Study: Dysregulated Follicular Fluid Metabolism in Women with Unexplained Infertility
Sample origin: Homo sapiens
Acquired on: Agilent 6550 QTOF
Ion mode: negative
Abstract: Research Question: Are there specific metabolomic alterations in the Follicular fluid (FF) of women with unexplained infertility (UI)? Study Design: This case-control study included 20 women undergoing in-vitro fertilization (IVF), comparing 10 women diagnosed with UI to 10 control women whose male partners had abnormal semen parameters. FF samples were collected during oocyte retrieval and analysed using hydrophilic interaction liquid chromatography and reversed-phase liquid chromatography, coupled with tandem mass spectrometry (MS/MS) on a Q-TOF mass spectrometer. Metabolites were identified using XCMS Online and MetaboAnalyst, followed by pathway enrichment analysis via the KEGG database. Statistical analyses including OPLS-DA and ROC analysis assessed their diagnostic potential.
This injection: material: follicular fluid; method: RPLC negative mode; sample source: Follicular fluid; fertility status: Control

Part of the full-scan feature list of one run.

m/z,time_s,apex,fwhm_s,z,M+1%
434.2495,508,4.7e3,32,-,-
331.2200,508,4.7e3,28,-,-
950.6303,508,4.3e3,19,1,61
465.2714,508,3.8e3,15,-,-
601.0048,508,3.4e3,104,-,-
405.2575,508,3.3e3,51,-,-
833.4813,508,3.1e3,23,-,-
886.4736,508,2.9e3,15,-,-
794.4843,508,2.7e3,28,-,-
559.0013,508,2.6e3,150,-,-
626.9982,508,2.6e3,103,-,-
616.2913,508,2.5e3,22,-,-
556.9993,508,2.4e3,107,-,-
607.0026,508,2.4e3,136,-,-
645.0100,508,2.3e3,83,-,-
814.5424,508,2.2e3,20,-,-
635.0047,508,2.2e3,88,-,-
493.2579,508,2.0e3,26,-,-
418.2652,510,7.5e3,25,1,38
672.4405,510,7.4e3,26,1,36
279.1582,510,7.2e3,55,-,-
561.3214,510,6.4e3,32,-,-
300.2560,510,3.1e3,25,-,-
615.0007,510,2.9e3,54,-,-
349.2308,510,2.9e3,29,-,-
696.4414,510,2.9e3,23,-,-
618.3409,510,2.8e3,28,-,-
257.2067,510,2.7e3,25,-,-
960.5771,510,2.7e3,13,-,-
651.0088,510,2.7e3,80,-,-
633.0094,510,2.6e3,73,-,-
617.0026,510,2.4e3,68,-,-
663.0068,510,2.2e3,88,-,-
620.9989,510,2.2e3,28,-,-
686.3206,510,2.0e3,16,-,-
327.2276,510,2.0e3,13,-,-
399.2787,510,2.0e3,15,-,-
425.2811,510,1.9e3,25,-,-
495.2729,513,4.3e3,73,-,-
470.2526,513,4.1e3,25,-,-
379.2081,513,3.2e3,42,-,-
544.9970,513,2.7e3,95,-,-
629.0065,513,2.5e3,73,-,-
647.0085,513,2.5e3,85,-,-
570.9978,513,2.4e3,126,-,-
643.0081,513,2.4e3,101,-,-
304.9816,513,2.2e3,20,-,-
657.0111,513,2.2e3,74,-,-
593.0021,513,2.2e3,92,-,-
677.0136,513,2.1e3,68,-,-
667.0059,513,2.1e3,50,3,192
492.3001,513,2.1e3,26,-,-
496.9901,513,1.9e3,30,-,-
381.2579,513,1.9e3,46,-,-
383.2791,517,4.1e3,39,-,-
790.5460,517,3.8e3,30,-,-
597.0052,517,3.0e3,129,-,-
579.0026,517,2.8e3,73,-,-
679.0094,517,2.2e3,63,-,-
675.0126,517,2.1e3,72,-,-
695.0115,517,2.0e3,59,-,-
691.0142,517,1.9e3,44,-,-
544.2608,517,1.8e3,16,-,-
361.2658,517,1.7e3,25,-,-
792.4727,520,7.2e3,50,1,49
457.3085,520,4.8e3,30,-,-
631.0045,520,2.6e3,83,-,-
528.9912,520,2.6e3,42,-,-
661.0120,520,2.3e3,88,-,-
653.0085,520,2.3e3,42,-,-
840.5572,520,2.1e3,22,-,-
382.2853,520,1.9e3,23,-,-
892.5322,520,1.8e3,12,-,-
430.2916,524,7.5e3,31,-,-
624.4415,524,6.9e3,28,1,36
816.5603,524,3.4e3,26,1,63
637.0041,524,3.0e3,83,-,-
641.0019,524,2.4e3,50,-,-
605.2988,524,2.2e3,32,-,-
336.2466,524,2.1e3,16,-,-
357.2131,524,2.1e3,16,-,-
649.0050,524,2.0e3,63,-,-
510.2455,524,1.9e3,28,-,-
794.5760,524,1.9e3,12,-,-
264.9875,524,1.9e3,26,-,-
314.2349,524,1.9e3,19,-,-
812.4943,524,1.8e3,12,-,-
703.0164,524,1.6e3,26,-,-
339.2478,526,5.4e3,32,-,-
844.5045,526,5.2e3,62,1,46
670.4607,526,3.7e3,23,-,-
503.2860,526,3.2e3,32,-,-
998.6116,526,2.5e3,28,1,99
333.2143,526,2.3e3,25,-,-
669.0076,526,2.3e3,80,-,-
655.0042,526,2.2e3,69,-,-
725.4090,526,1.9e3,14,-,-
687.0085,526,1.7e3,35,-,-
709.0175,526,1.7e3,28,-,-
947.5958,529,7.1e3,32,1,57
345.2363,529,6.2e3,30,-,-
342.2591,529,5.7e3,32,-,-
363.2466,529,5.0e3,42,-,-
640.3355,529,3.5e3,28,-,-
610.9229,529,3.1e3,143,-,-
856.4997,529,2.3e3,38,-,-
683.0117,529,2.3e3,69,-,-
630.5209,529,1.8e3,12,-,-
498.3423,529,1.7e3,32,-,-
351.2472,533,5.6e3,40,1,28
573.3197,533,5.5e3,42,1,38
319.2569,533,4.5e3,32,-,-
792.5625,533,4.4e3,32,1,49
407.2153,533,2.7e3,50,-,-
517.2376,533,2.5e3,38,-,-
480.9801,533,2.3e3,16,-,-
698.4552,533,1.9e3,19,-,-
430.3060,536,7.1e3,19,-,-
253.2117,536,6.2e3,30,-,-
766.5478,536,5.6e3,32,1,48
312.2479,536,4.5e3,20,-,-
493.3081,536,3.8e3,51,-,-
225.2172,536,3.7e3,30,-,-
650.4563,536,3.1e3,21,-,-
543.3793,536,2.6e3,23,-,-
277.2118,536,2.5e3,19,-,-
446.2782,536,2.4e3,16,-,-
387.2431,536,2.1e3,19,-,-
580.3606,540,7.0e3,26,1,35
508.2702,540,4.5e3,36,-,-
313.2662,540,3.2e3,38,-,-
368.2739,540,2.7e3,26,-,-
579.3502,540,2.7e3,12,-,-
685.0032,540,1.9e3,12,-,-
496.2718,543,2.8e3,35,-,-
860.5828,543,2.1e3,12,-,-
670.3725,545,6.1e3,31,1,36
842.5783,545,5.0e3,29,1,48
371.2529,545,4.4e3,24,-,-
538.3180,545,4.4e3,39,-,-
408.2774,545,3.9e3,60,-,-
386.2308,545,3.2e3,45,-,-
361.2332,545,2.8e3,54,-,-
385.2299,545,2.3e3,24,-,-
697.0138,545,2.0e3,44,-,-
629.0005,545,2.0e3,21,-,-
910.6381,549,7.3e3,21,1,57
383.2280,549,6.8e3,39,-,-
818.5763,549,5.5e3,27,1,50
359.2291,549,5.1e3,34,-,-
341.2633,549,4.6e3,50,-,-
338.2633,549,4.2e3,27,-,-
774.5493,549,3.4e3,18,-,-
362.2327,549,3.3e3,46,-,-
931.6006,549,2.5e3,21,-,-
686.9249,549,2.4e3,54,-,-
645.0025,549,2.2e3,24,-,-
661.3744,549,2.0e3,22,-,-
744.9080,549,1.9e3,36,-,-
377.2633,552,7.6e3,36,1,29
522.2776,552,5.0e3,44,-,-
472.2925,552,4.0e3,34,-,-
579.3756,552,2.7e3,21,-,-
870.5188,552,2.6e3,28,-,-
844.5904,552,2.2e3,21,-,-
460.3036,555,4.7e3,44,-,-
367.2762,555,4.1e3,33,-,-
563.3389,555,3.9e3,39,-,-
473.2969,555,2.9e3,21,-,-
886.6041,558,7.4e3,27,1,55
538.9362,558,7.2e3,47,-,-
379.2787,558,6.7e3,29,-,-
833.5106,558,4.5e3,39,-,-
285.2378,558,3.2e3,39,-,-
936.6518,558,2.7e3,22,-,-
733.0141,558,1.9e3,18,-,-
345.2729,560,6.7e3,27,-,-
787.4868,560,5.4e3,36,-,-
978.5720,560,4.3e3,23,1,61
634.3259,560,3.2e3,26,-,-
932.6334,560,3.0e3,20,-,-
794.5768,560,2.8e3,18,-,-
814.5150,560,2.5e3,12,-,-
975.6273,564,6.9e3,48,1,67
958.6581,564,6.8e3,35,1,58
388.2472,564,5.6e3,45,-,-
912.6195,564,4.3e3,23,-,-
499.3544,564,4.1e3,45,-,-
978.6831,564,3.8e3,32,-,-
484.2728,564,3.4e3,62,-,-
956.6441,564,3.4e3,23,-,-
403.2763,564,3.0e3,26,-,-
976.5597,564,2.5e3,15,-,-
930.6307,564,1.9e3,12,-,-
353.2616,567,7.2e3,48,-,-
860.5373,567,6.7e3,29,1,49
960.6730,567,6.4e3,41,1,59
385.3237,567,6.4e3,24,-,-
624.3089,567,5.5e3,47,-,-
588.2544,567,4.7e3,21,-,-
152.9925,567,3.2e3,57,-,-
712.5081,567,3.0e3,12,-,-
396.1881,567,2.6e3,51,-,-
416.0670,567,2.6e3,12,-,-
480.9917,567,2.3e3,27,-,-
584.3255,570,7.1e3,20,-,-
432.3209,570,6.6e3,18,-,-
412.3001,570,6.5e3,36,-,-
523.3554,570,6.0e3,44,-,-
358.9889,570,4.4e3,114,-,-
539.3319,570,4.2e3,20,-,-
335.2294,570,4.1e3,20,-,-
652.4720,570,3.7e3,18,-,-
521.3391,570,3.7e3,35,-,-
215.1606,570,3.0e3,20,-,-
383.1379,570,2.8e3,12,-,-
982.6539,570,2.5e3,24,-,-
323.1010,570,2.3e3,12,-,-
354.2932,572,6.8e3,27,-,-
499.3098,572,6.2e3,27,1,41
984.6745,572,6.1e3,36,1,59
691.1149,572,5.8e3,38,-,-
361.2444,572,4.8e3,15,-,-
381.2926,572,4.6e3,26,-,-
442.0816,572,3.1e3,17,-,-
389.1846,572,3.0e3,18,-,-
164.8319,572,2.7e3,21,-,-
934.6525,572,2.7e3,23,-,-
241.1758,572,2.6e3,24,-,-
701.1428,572,2.2e3,15,-,-
513.3041,575,7.6e3,36,-,-
648.3898,575,5.3e3,27,-,-
383.3095,575,3.5e3,20,-,-
444.0803,575,3.1e3,20,-,-
512.2622,575,2.7e3,50,-,-
972.6728,575,2.3e3,15,-,-
427.3331,579,6.4e3,23,-,-
351.2833,579,6.1e3,26,-,-
368.3100,579,6.0e3,27,-,-
635.3700,579,4.6e3,24,-,-
980.5865,579,4.3e3,33,1,55
914.6287,579,3.6e3,29,-,-
380.3093,579,3.0e3,18,-,-
691.3882,579,2.7e3,12,-,-
248.9908,579,2.2e3,17,-,-
355.2629,581,7.1e3,18,-,-
501.3245,581,6.6e3,39,-,-
463.2205,581,6.5e3,35,-,-
618.2808,581,4.2e3,29,-,-
402.2933,581,3.5e3,18,-,-
974.6869,581,3.2e3,21,-,-
373.3032,581,2.8e3,15,-,-
180.9863,581,2.0e3,35,-,-
394.3227,584,5.8e3,15,-,-
616.2830,584,5.7e3,35,-,-
932.5867,584,4.4e3,21,-,-
687.2521,584,4.1e3,21,-,-
368.2292,584,3.8e3,40,-,-
418.9560,584,3.7e3,55,-,-
608.3957,584,3.2e3,19,-,-
982.6023,584,3.2e3,21,-,-
816.5288,584,2.9e3,18,-,-
606.3800,584,2.1e3,19,-,-
626.3116,587,7.6e3,33,1,37
962.6907,587,7.2e3,35,1,54
703.2835,587,5.2e3,20,-,-
958.6021,587,5.2e3,27,1,62
407.3449,587,4.0e3,29,-,-
976.6935,587,3.1e3,18,-,-
943.6649,587,2.8e3,21,-,-
620.3216,591,5.3e3,23,-,-
389.3354,593,5.5e3,26,-,-
944.6815,593,4.8e3,31,1,66
375.3193,593,4.8e3,27,-,-
428.3071,593,4.0e3,12,-,-
880.6287,593,3.9e3,15,-,-
947.4545,593,3.8e3,18,-,-
956.6784,593,3.6e3,18,-,-
393.2495,596,7.6e3,17,-,-
333.2731,596,6.5e3,23,-,-
966.6657,596,4.7e3,23,1,61
942.6647,596,4.3e3,31,-,-
958.6877,596,4.2e3,17,-,-
964.7173,596,3.9e3,15,-,-
940.6469,596,3.8e3,29,-,-
946.6951,596,3.7e3,18,-,-
404.2800,596,3.5e3,41,-,-
169.0830,596,3.3e3,12,-,-
382.3261,596,3.1e3,11,-,-
664.8300,596,3.0e3,20,-,-
353.2994,596,2.4e3,15,-,-
309.2740,599,4.4e3,22,-,-
391.3502,599,3.4e3,14,-,-
639.2774,599,3.1e3,20,-,-
492.9838,599,2.9e3,77,-,-
805.5732,602,6.2e3,20,1,48
577.3996,602,5.3e3,23,-,-
505.3802,602,5.1e3,11,-,-
441.2389,602,5.0e3,40,-,-
465.2366,602,4.1e3,20,-,-
621.4247,602,4.1e3,29,-,-
879.6234,602,3.2e3,16,-,-
266.9817,602,3.2e3,25,-,-
416.9868,602,2.6e3,123,-,-
572.3496,605,7.6e3,25,-,-
529.3506,605,7.5e3,20,-,-
623.4428,605,7.2e3,29,1,44
996.7091,605,5.1e3,26,1,58
552.9423,605,4.9e3,58,-,-
532.3674,605,4.5e3,28,-,-
446.0959,605,4.1e3,14,-,-
444.0975,605,3.6e3,14,-,-
598.3683,605,3.1e3,23,-,-
610.9253,605,3.0e3,63,-,-
476.9415,605,2.7e3,50,-,-
370.1704,605,2.7e3,61,-,-
625.3265,605,2.6e3,23,-,-
284.9914,605,2.3e3,63,-,-
466.9930,605,2.2e3,86,-,-
583.2479,607,7.6e3,29,1,41
635.2825,607,7.4e3,17,-,-
405.3665,607,6.8e3,22,-,-
507.3960,607,6.8e3,17,-,-
556.3669,607,5.0e3,14,-,-
552.4226,607,4.7e3,14,-,-
253.0782,607,2.8e3,29,-,-
228.9872,607,2.7e3,56,-,-
829.1663,607,2.7e3,17,-,-
375.1783,607,2.7e3,19,-,-
282.9871,607,2.6e3,104,-,-
994.6940,607,2.5e3,20,-,-
498.9963,607,2.2e3,49,-,-
500.2736,607,2.2e3,22,-,-
550.9770,607,2.2e3,20,-,-
480.9966,607,2.2e3,65,-,-
603.4214,610,6.6e3,34,1,44
407.2891,610,6.0e3,14,-,-
116.9926,610,4.1e3,107,-,-
180.9860,610,3.2e3,64,-,-
833.5992,610,3.1e3,30,-,-
377.1892,610,2.7e3,37,-,-
432.9994,610,2.7e3,96,-,-
290.9824,610,2.4e3,30,-,-
240.9859,610,2.4e3,54,-,-
380.9918,610,2.4e3,83,-,-
513.0014,610,2.2e3,64,-,-
632.4312,613,7.0e3,11,-,-
618.3978,613,6.5e3,23,-,-
586.3591,613,6.2e3,20,-,-
582.4370,613,5.8e3,35,-,-
614.4269,613,5.0e3,18,-,-
933.6701,613,4.8e3,15,1,65
616.3792,613,4.8e3,19,-,-
193.8112,613,3.9e3,39,-,-
242.9830,613,3.5e3,114,-,-
857.6030,613,3.4e3,23,-,-
635.4513,613,3.2e3,21,-,-
304.9842,613,3.1e3,96,-,-
366.9921,613,2.6e3,44,-,-
448.9956,613,2.5e3,79,-,-
302.9856,613,2.5e3,27,-,-
340.9918,613,2.4e3,62,-,-
530.9977,613,2.4e3,72,-,-
368.9910,613,2.4e3,79,-,-
390.9914,613,2.4e3,63,-,-
490.9938,613,2.3e3,102,-,-
494.9843,613,2.1e3,27,-,-
600.3858,616,7.2e3,32,-,-
669.5200,616,6.3e3,18,-,-
919.6554,616,4.9e3,21,1,62
691.4469,616,4.8e3,15,-,-
651.4254,616,4.2e3,24,1,53
905.6411,616,3.7e3,21,-,-
646.4251,616,3.5e3,20,-,-
254.9825,616,3.1e3,324,-,-
663.4589,616,3.0e3,24,-,-
283.1049,616,3.0e3,21,-,-
286.9894,616,2.8e3,57,-,-
689.4650,616,2.8e3,21,-,-
995.6978,616,2.8e3,18,-,-
170.9841,616,2.4e3,45,-,-
434.9902,616,2.4e3,62,-,-
334.9891,616,2.4e3,53,-,-
400.9945,616,2.3e3,43,-,-
398.9932,616,2.3e3,40,-,-
419.2509,619,7.0e3,30,-,-
601.4020,619,5.1e3,26,-,-
935.6829,619,4.8e3,18,-,-
435.3759,619,4.7e3,22,-,-
361.3043,619,3.4e3,12,-,-
679.4470,619,3.0e3,21,-,-
216.9853,619,2.8e3,308,-,-
324.9893,619,2.2e3,48,-,-
653.4354,622,6.5e3,19,1,54
693.4613,622,6.3e3,19,1,38
921.6700,622,6.0e3,21,1,56
602.4045,622,5.2e3,26,-,-
907.6546,622,4.2e3,18,-,-
620.4674,622,3.9e3,25,-,-
192.9858,622,3.6e3,110,-,-
